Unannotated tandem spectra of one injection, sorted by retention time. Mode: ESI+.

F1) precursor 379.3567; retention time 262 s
(55.056, 6);(69.072, 6);(135.116, 5);(149.025, 29);(321.322, 9);(338.345, 100);(379.360, 35)

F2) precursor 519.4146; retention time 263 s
(59.065, 22);(167.028, 22);(180.979, 23);(195.038, 12);(207.029, 17);(208.040, 37);(281.050, 14);(307.335, 10);(325.991, 21);(327.972, 23);(342.020, 27);(361.329, 63);(430.092, 18);(443.349, 18);(459.304, 31);(461.377, 12);(486.113, 22);(501.359, 100);(502.156, 36);(502.197, 6);(519.414, 7)

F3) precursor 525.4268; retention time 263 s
(59.064, 49);(184.071, 69);(185.075, 10);(209.050, 32);(281.048, 12);(342.301, 13);(448.359, 100);(484.351, 64);(507.245, 49);(507.418, 65);(508.299, 66)

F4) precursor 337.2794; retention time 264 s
(69.073, 18);(111.086, 15);(123.113, 24);(125.092, 8);(129.070, 8);(143.118, 17);(181.157, 29);(192.076, 40);(209.190, 32);(216.947, 80);(216.961, 32);(240.228, 11);(277.024, 24);(279.090, 47);(295.209, 100);(303.306, 44);(321.312, 13)

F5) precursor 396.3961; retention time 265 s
(59.063, 100);(149.024, 20);(201.045, 4);(202.051, 10);(249.076, 4);(338.346, 16);(379.215, 8)

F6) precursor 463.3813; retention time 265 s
(137.060, 4);(177.092, 10);(179.068, 6);(385.345, 7);(399.362, 9);(403.351, 10);(403.370, 9);(417.373, 7);(417.392, 8);(421.356, 5);(427.359, 6);(428.366, 5);(445.376, 89);(446.362, 4);(463.380, 100)

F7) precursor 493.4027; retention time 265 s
(59.064, 100);(169.050, 8);(195.040, 25);(384.369, 8);(387.358, 15);(392.263, 19);(405.362, 12);(405.391, 12);(415.051, 24);(417.041, 16);(433.367, 20);(448.349, 35);(475.338, 4)

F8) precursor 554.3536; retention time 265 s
(207.034, 7);(217.018, 100);(223.064, 12);(266.996, 6);(281.049, 11);(297.085, 5);(355.068, 18);(355.085, 5);(360.320, 6);(371.104, 33);(554.346, 29)

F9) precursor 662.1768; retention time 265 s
(135.062, 7);(147.066, 7);(326.967, 5);(341.013, 5);(343.063, 6);(384.968, 4);(388.982, 6);(400.985, 100);(462.954, 7);(477.050, 19);(489.054, 87);(539.071, 6);(551.020, 8);(551.052, 4);(551.077, 14);(555.107, 10);(567.053, 8);(567.104, 10);(645.152, 5);(662.177, 30)

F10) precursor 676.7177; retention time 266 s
(303.304, 5);(304.308, 5);(321.315, 10);(322.319, 10);(338.342, 100);(339.346, 96)

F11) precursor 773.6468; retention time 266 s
(184.072, 9);(376.288, 11);(435.360, 6);(436.309, 100);(515.305, 5);(520.298, 5);(533.307, 18);(572.390, 7);(585.345, 5);(597.343, 24);(655.415, 4);(667.415, 15);(685.429, 79);(737.510, 5);(755.519, 15);(773.647, 55)

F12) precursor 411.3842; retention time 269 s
(109.103, 14);(217.018, 100)

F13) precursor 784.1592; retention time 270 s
(135.063, 12);(460.953, 24);(522.968, 19);(611.040, 100);(673.048, 6);(689.084, 8);(784.158, 41)

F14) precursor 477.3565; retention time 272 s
(59.063, 9);(125.061, 6);(135.057, 5);(137.064, 5);(149.059, 4);(169.048, 5);(195.042, 3);(326.959, 3);(415.315, 10);(417.027, 10);(417.099, 5);(417.162, 5);(417.333, 5);(435.343, 28);(436.309, 12);(443.318, 12);(459.349, 6);(459.388, 8);(460.293, 6);(460.341, 61);(460.379, 8);(477.363, 100)

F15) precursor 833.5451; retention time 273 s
(195.034, 3);(219.173, 4);(306.111, 2);(341.310, 1);(468.210, 1);(505.350, 1);(589.390, 2);(592.268, 2);(658.514, 1);(660.009, 3);(673.428, 3);(713.206, 2);(722.024, 2);(729.510, 1);(738.029, 3);(773.289, 1);(773.323, 1);(797.563, 2);(815.528, 1);(815.541, 1);(815.578, 4);(833.555, 100)

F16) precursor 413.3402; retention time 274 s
(71.072, 4);(73.077, 6);(119.085, 5);(131.088, 10);(148.889, 4);(151.075, 10);(165.089, 4);(171.109, 7);(177.089, 7);(191.103, 8);(205.124, 29);(218.019, 7);(219.030, 5);(226.107, 5);(232.985, 85);(293.003, 72);(311.019, 17);(353.062, 12);(353.341, 9);(413.343, 100)

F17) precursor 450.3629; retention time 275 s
(57.074, 3);(131.083, 3);(137.062, 3);(141.053, 2);(153.056, 3);(154.086, 5);(182.053, 5);(195.036, 1);(256.162, 1);(351.259, 6);(390.344, 6);(406.371, 3);(415.343, 6);(422.350, 8);(432.028, 5);(432.359, 21);(433.315, 17);(433.366, 5);(450.362, 100)

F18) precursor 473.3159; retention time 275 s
(114.952, 6);(116.967, 25);(195.036, 100);(237.081, 52);(279.091, 33);(279.111, 14);(305.133, 10);(361.189, 93);(417.250, 17)

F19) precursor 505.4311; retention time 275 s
(59.064, 100);(137.060, 5);(151.076, 8);(193.121, 11);(305.209, 5);(319.218, 4);(333.248, 7);(361.275, 5);(384.950, 5);(385.343, 11);(400.987, 19);(403.352, 16);(417.376, 32);(427.356, 7);(445.367, 40);(489.056, 5);(503.801, 6)

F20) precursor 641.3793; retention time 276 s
(116.967, 8);(195.036, 100);(456.128, 7);(511.195, 10);(512.195, 11);(567.263, 5);(568.256, 18);(624.322, 86);(641.370, 39)

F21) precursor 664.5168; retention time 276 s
(135.062, 29);(217.018, 28);(293.214, 22);(367.249, 23);(401.984, 24);(402.982, 79);(469.325, 30);(470.333, 60);(477.058, 30);(479.053, 94);(491.053, 43);(541.064, 92);(553.070, 62);(556.098, 24);(557.103, 83);(569.105, 38);(622.317, 68);(623.320, 47);(629.145, 36);(629.482, 100);(647.487, 30);(664.513, 36)

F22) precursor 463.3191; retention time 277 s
(137.059, 20);(139.037, 7);(167.068, 13);(177.089, 10);(179.068, 20);(203.101, 10);(203.143, 10);(207.029, 18);(223.065, 27);(281.051, 22);(281.059, 9);(341.023, 19);(403.356, 16);(403.380, 10);(417.362, 11);(427.349, 11);(427.367, 31);(430.087, 29);(445.360, 70);(445.387, 100);(446.137, 17);(463.315, 77)

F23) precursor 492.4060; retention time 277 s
(139.040, 7);(153.053, 6);(181.047, 7);(377.124, 10);(390.965, 5);(403.977, 5);(447.347, 100);(447.372, 9);(492.411, 8)

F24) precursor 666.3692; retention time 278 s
(453.123, 4);(509.183, 12);(565.249, 9);(621.312, 88);(666.369, 100)

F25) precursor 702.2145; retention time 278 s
(147.066, 5);(149.045, 4);(207.033, 11);(223.064, 40);(267.000, 26);(281.052, 39);(297.083, 29);(315.093, 8);(341.019, 51);(355.071, 94);(359.028, 5);(371.102, 99);(429.089, 100);(445.121, 68);(463.131, 6);(503.108, 6);(519.139, 10);(651.145, 6);(667.177, 26);(685.188, 6);(702.214, 42)

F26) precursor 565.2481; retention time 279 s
(116.968, 4);(195.035, 30);(223.053, 7);(279.114, 7);(310.999, 5);(329.008, 13);(371.055, 100);(392.053, 6);(453.123, 7);(470.100, 4);(509.187, 26);(565.248, 51)

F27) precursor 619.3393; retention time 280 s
(195.034, 15);(559.311, 100)

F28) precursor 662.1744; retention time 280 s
(135.062, 17);(147.067, 7);(197.084, 6);(281.050, 9);(326.966, 12);(343.066, 18);(359.093, 7);(384.956, 7);(388.982, 6);(399.724, 6);(400.984, 100);(463.001, 17);(465.048, 5);(477.053, 37);(489.055, 70);(539.058, 6);(539.076, 19);(551.073, 17);(555.093, 29);(567.104, 21);(627.139, 12);(662.174, 41)

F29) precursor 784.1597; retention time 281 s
(135.063, 9);(279.026, 7);(460.953, 15);(501.090, 5);(502.073, 8);(522.967, 18);(576.091, 6);(599.031, 7);(611.003, 4);(611.041, 27);(661.045, 6);(673.045, 10);(677.088, 5);(723.144, 8);(724.133, 100);(749.130, 10);(767.136, 7);(784.167, 41)

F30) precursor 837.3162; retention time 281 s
(217.017, 29);(643.294, 100);(837.323, 95)

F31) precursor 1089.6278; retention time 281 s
(469.331, 26);(621.314, 1);(643.293, 33);(1029.624, 2);(1089.636, 100)

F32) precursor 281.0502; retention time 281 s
(73.050, 6);(179.001, 3);(191.001, 6);(192.976, 1);(197.113, 2);(205.014, 5);(207.029, 5);(248.989, 27);(252.965, 4);(265.019, 34);(281.052, 100)

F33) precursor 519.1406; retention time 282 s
(147.066, 17);(149.045, 4);(221.085, 9);(265.017, 5);(281.052, 100);(297.082, 5);(299.063, 13);(326.967, 31);(341.019, 12);(415.037, 26);(503.105, 46);(519.143, 52)

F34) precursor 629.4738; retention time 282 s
(207.035, 2);(223.064, 3);(267.008, 3);(268.003, 2);(281.052, 7);(282.052, 3);(293.211, 11);(297.083, 3);(341.025, 2);(342.024, 7);(355.072, 16);(356.069, 13);(371.103, 10);(372.104, 19);(429.082, 2);(430.087, 6);(430.112, 2);(440.348, 3);(445.127, 2);(446.124, 6);(594.153, 3);(629.478, 100)

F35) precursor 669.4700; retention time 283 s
(147.065, 2);(209.020, 2);(221.082, 3);(223.061, 2);(225.053, 2);(266.998, 4);(281.055, 4);(333.205, 4);(341.017, 12);(342.016, 7);(343.017, 13);(343.034, 6);(355.070, 19);(356.073, 6);(357.065, 6);(371.103, 12);(429.090, 16);(430.090, 11);(431.089, 34);(653.151, 5);(667.343, 4);(669.471, 100)

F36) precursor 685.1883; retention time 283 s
(147.069, 14);(195.038, 24);(207.036, 15);(223.063, 29);(267.001, 15);(281.048, 15);(297.086, 18);(341.020, 89);(342.017, 11);(355.070, 95);(371.100, 94);(429.088, 100);(429.119, 19);(445.123, 69);(454.967, 44);(489.415, 10);(489.952, 10);(490.958, 38);(628.991, 25);(630.988, 15);(644.295, 28);(667.177, 71)

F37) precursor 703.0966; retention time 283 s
(207.033, 8);(223.064, 28);(224.064, 15);(266.999, 23);(268.000, 18);(281.051, 34);(282.052, 23);(297.083, 18);(298.083, 13);(341.019, 44);(342.020, 43);(355.071, 89);(356.071, 100);(371.102, 78);(372.104, 91);(429.090, 44);(430.091, 82);(445.120, 44);(446.122, 77);(520.140, 7);(668.180, 38);(686.189, 7)

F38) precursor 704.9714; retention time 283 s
(223.063, 41);(266.999, 39);(282.051, 41);(341.022, 48);(342.021, 68);(355.071, 85);(356.075, 100);(357.070, 69);(358.069, 39);(371.102, 54);(372.102, 80);(373.103, 73);(374.101, 47);(430.091, 43);(431.087, 53);(432.090, 36);(445.123, 46);(446.124, 54);(447.119, 80);(448.119, 60);(669.179, 41);(670.175, 50)

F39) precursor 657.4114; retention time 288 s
(59.062, 4);(116.967, 6);(195.036, 100);(550.151, 6);(597.333, 7);(616.183, 10);(657.408, 53)

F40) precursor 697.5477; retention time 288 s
(195.036, 9);(217.016, 5);(218.036, 5);(235.056, 5);(417.259, 6);(525.186, 7);(581.243, 44);(582.539, 7);(637.306, 100);(637.341, 13);(679.406, 8);(679.539, 8);(680.405, 11);(697.541, 64)

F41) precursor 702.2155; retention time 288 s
(207.032, 4);(223.063, 18);(266.998, 15);(281.051, 22);(297.081, 13);(315.093, 4);(341.018, 34);(355.070, 78);(371.101, 77);(429.089, 53);(445.120, 53);(519.138, 5);(667.178, 16);(702.214, 100)

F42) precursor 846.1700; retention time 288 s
(135.062, 24);(197.079, 18);(209.082, 5);(259.091, 5);(266.998, 6);(281.048, 6);(355.068, 7);(460.946, 18);(522.967, 50);(584.979, 21);(661.051, 15);(672.019, 7);(672.999, 24);(673.052, 100);(723.064, 12);(735.031, 19);(735.061, 15);(739.102, 15);(751.070, 10);(751.096, 15);(811.121, 7);(846.176, 92)

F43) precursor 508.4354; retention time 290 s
(59.063, 1);(111.079, 1);(139.074, 2);(167.072, 1);(177.081, 5);(399.132, 9);(400.131, 1);(400.145, 2);(401.121, 4);(401.135, 15);(401.171, 3);(401.984, 7);(402.986, 2);(403.361, 1);(417.380, 1);(445.367, 15);(445.392, 9);(463.380, 19);(463.418, 3);(490.414, 2);(508.437, 100)

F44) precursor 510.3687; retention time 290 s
(203.031, 4);(203.103, 7);(217.129, 6);(428.363, 23);(447.382, 6);(451.376, 8);(469.329, 36);(469.362, 4);(469.388, 50);(469.410, 6);(510.369, 100)

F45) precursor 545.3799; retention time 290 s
(251.023, 6);(279.024, 5);(441.370, 11);(445.367, 6);(485.359, 100);(545.376, 96)

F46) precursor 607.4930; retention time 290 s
(137.134, 4);(195.033, 7);(221.153, 4);(277.219, 15);(313.274, 37);(351.254, 36);(413.260, 15);(429.121, 6);(465.364, 8);(491.403, 10);(547.333, 25);(547.392, 19);(566.338, 13);(589.483, 100);(607.496, 75)

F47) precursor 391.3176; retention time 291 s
(57.073, 6);(71.089, 8);(116.968, 21);(117.971, 5);(149.023, 100);(151.073, 7);(165.090, 8);(167.034, 19);(177.089, 11);(179.103, 8);(191.105, 6);(195.036, 18);(196.041, 12);(197.041, 23);(233.152, 5);(247.172, 6);(265.179, 6);(279.160, 12);(293.208, 5);(307.224, 7);(373.052, 11);(391.316, 13)

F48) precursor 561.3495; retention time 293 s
(363.257, 17);(381.263, 3);(445.365, 20);(483.317, 13);(501.325, 27);(519.341, 4);(519.363, 1);(543.339, 19);(561.346, 100)

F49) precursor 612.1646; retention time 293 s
(207.029, 10);(223.062, 25);(266.998, 17);(281.050, 92);(285.006, 4);(297.083, 40);(299.063, 17);(355.070, 100);(371.101, 42);(373.078, 7);(523.951, 6);(595.137, 22);(612.165, 52)

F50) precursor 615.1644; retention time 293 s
(73.050, 6);(207.031, 11);(223.060, 11);(281.048, 19);(282.047, 34);(283.049, 27);(284.053, 14);(297.080, 26);(299.055, 13);(299.085, 10);(355.073, 26);(356.068, 7);(357.061, 7);(357.078, 16);(358.068, 52);(372.106, 25);(373.114, 14);(374.102, 38);(463.956, 8);(479.382, 12);(598.137, 23);(615.166, 100)

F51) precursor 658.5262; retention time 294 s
(116.968, 8);(195.035, 100);(196.039, 22);(589.485, 5);(658.518, 10)

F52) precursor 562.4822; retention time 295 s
(100.114, 64);(175.147, 12);(205.024, 10);(235.024, 10);(363.261, 26);(364.260, 30);(364.274, 40);(445.372, 19);(446.376, 64);(458.337, 58);(464.374, 15);(466.314, 10);(483.305, 25);(484.318, 90);(484.357, 45);(502.331, 100);(504.380, 23);(526.320, 10);(529.355, 16);(544.333, 64);(544.354, 27);(562.483, 40)

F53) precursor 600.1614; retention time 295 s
(135.063, 11);(147.065, 8);(207.033, 10);(223.064, 16);(266.997, 9);(281.048, 14);(283.029, 10);(283.048, 8);(326.962, 13);(343.068, 15);(384.955, 6);(385.958, 5);(400.985, 100);(402.992, 7);(415.037, 39);(477.056, 18);(489.059, 95);(493.087, 16);(505.089, 27);(565.142, 16);(583.134, 61);(600.160, 49)

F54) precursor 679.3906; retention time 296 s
(217.017, 30);(467.352, 6);(485.361, 100);(679.385, 49)

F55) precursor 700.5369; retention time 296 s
(184.071, 4);(195.034, 7);(229.147, 6);(237.082, 3);(241.140, 4);(267.156, 3);(339.287, 21);(355.067, 2);(428.364, 2);(479.366, 6);(493.386, 12);(505.130, 5);(505.382, 2);(519.125, 3);(519.405, 3);(531.408, 4);(580.538, 2);(602.513, 2);(631.489, 3);(665.485, 4);(682.519, 4);(700.534, 100)

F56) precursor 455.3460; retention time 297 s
(175.015, 34);(315.177, 2);(455.350, 100)

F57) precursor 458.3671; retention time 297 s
(95.090, 7);(195.039, 5);(231.161, 2);(325.302, 6);(458.363, 100)

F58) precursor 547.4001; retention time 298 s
(163.074, 10);(165.090, 14);(175.071, 12);(177.094, 16);(203.110, 14);(231.140, 12);(289.293, 6);(356.083, 14);(399.362, 12);(399.392, 9);(413.346, 8);(425.939, 6);(427.018, 6);(427.358, 81);(429.374, 23);(445.028, 6);(445.370, 50);(487.033, 21);(487.375, 29);(487.390, 10);(529.361, 6);(547.404, 100)

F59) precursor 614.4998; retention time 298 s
(163.156, 6);(195.035, 18);(196.037, 18);(211.201, 9);(261.221, 32);(281.052, 9);(283.050, 7);(285.242, 38);(285.261, 12);(335.256, 27);(351.257, 21);(357.064, 9);(358.250, 7);(439.343, 77);(439.372, 17);(463.375, 7);(479.377, 90);(545.462, 9);(561.456, 31);(563.468, 28);(596.485, 20);(614.495, 100)

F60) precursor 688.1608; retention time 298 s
(147.066, 5);(223.063, 8);(281.052, 11);(326.966, 5);(355.076, 21);(357.049, 8);(371.095, 8);(400.987, 34);(415.038, 31);(431.069, 10);(460.957, 10);(474.993, 7);(475.010, 7);(489.059, 26);(505.088, 25);(549.015, 17);(563.085, 13);(637.096, 37);(653.123, 73);(671.138, 4);(671.159, 4);(688.166, 100)

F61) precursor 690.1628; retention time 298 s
(135.065, 10);(147.065, 6);(356.067, 6);(357.068, 24);(371.106, 17);(400.986, 15);(402.989, 20);(417.052, 14);(429.088, 9);(476.998, 10);(491.064, 10);(505.085, 10);(507.074, 15);(517.076, 10);(565.085, 19);(581.109, 36);(612.052, 14);(630.150, 14);(639.096, 14);(655.119, 52);(672.012, 12);(690.158, 100)

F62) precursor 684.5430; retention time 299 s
(227.128, 7);(229.143, 2);(267.159, 2);(277.217, 4);(339.290, 18);(351.253, 16);(367.248, 2);(437.363, 8);(493.390, 12);(495.401, 1);(509.383, 3);(517.425, 10);(531.403, 2);(533.423, 2);(535.398, 2);(549.418, 6);(615.500, 27);(631.493, 2);(633.512, 12);(643.299, 2);(649.505, 2);(684.541, 100)

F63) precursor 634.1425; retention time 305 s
(135.062, 15);(197.079, 33);(209.029, 8);(225.062, 12);(281.052, 5);(283.046, 16);(326.968, 15);(358.073, 13);(359.065, 17);(373.108, 14);(374.099, 6);(375.095, 6);(375.105, 16);(388.989, 24);(539.070, 100);(616.008, 17);(617.056, 5);(634.142, 39)

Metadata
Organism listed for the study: Homo sapiens/Rattus norvegicus
Method: QTOF positive mode
Data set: Metabolomics Workbench ST000661 - GNPS - CHOICE clinical weight loss study
